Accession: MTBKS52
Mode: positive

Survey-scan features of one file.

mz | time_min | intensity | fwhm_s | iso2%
269.968 | 1.40 | 1.9e1 | 4 | -
158.962 | 1.40 | 2.5e1 | 7 | -
115.044 | 1.40 | 1.6e1 | 7 | -
114.967 | 1.40 | 1.5e1 | 5 | -
117.939 | 1.41 | 9.1e0 | 6 | -
104.053 | 1.42 | 2.8e1 | 5 | -
381.090 | 1.42 | 2.5e1 | 6 | -
269.978 | 1.42 | 2.0e1 | 3 | -
141.960 | 1.43 | 4.4e1 | 12 | -
143.963 | 1.43 | 1.4e1 | 5 | -
152.053 | 1.43 | 8.1e0 | 5 | -
308.094 | 1.45 | 2.2e1 | 4 | -
189.042 | 1.45 | 2.1e1 | 4 | -
568.132 | 1.45 | 1.9e1 | 4 | -
123.010 | 1.46 | 2.2e1 | 3 | -
244.990 | 1.46 | 1.8e1 | 4 | -
148.062 | 1.46 | 1.7e1 | 7 | -
338.104 | 1.47 | 4.5e1 | 4 | -
187.110 | 1.47 | 3.8e1 | 3 | -
175.025 | 1.47 | 3.4e1 | 6 | -
435.981 | 1.47 | 2.1e1 | 3 | -
443.952 | 1.47 | 1.0e1 | 6 | -
409.028 | 1.48 | 5.7e1 | 3 | -
346.128 | 1.48 | 3.3e1 | 2 | -
130.051 | 1.48 | 3.3e1 | 4 | -
329.976 | 1.48 | 1.2e1 | 5 | -
230.993 | 1.49 | 5.9e1 | 3 | -
439.995 | 1.49 | 4.9e1 | 2 | -
203.058 | 1.49 | 1.1e1 | 5 | -
215.019 | 1.50 | 5.7e1 | 4 | -
201.956 | 1.50 | 2.3e1 | 3 | -
332.135 | 1.51 | 1.0e1 | 4 | -
102.091 | 1.53 | 1.8e1 | 13 | -
202.952 | 1.53 | 9.1e0 | 7 | -
152.066 | 1.56 | 1.0e1 | 7 | -
322.590 | 1.56 | 4.8e1 | 5 | -
130.968 | 1.56 | 2.7e1 | 17 | -
644.183 | 1.56 | 1.1e1 | 5 | -
184.055 | 1.56 | 1.0e1 | 2 | -
130.053 | 1.57 | 4.4e1 | 6 | -
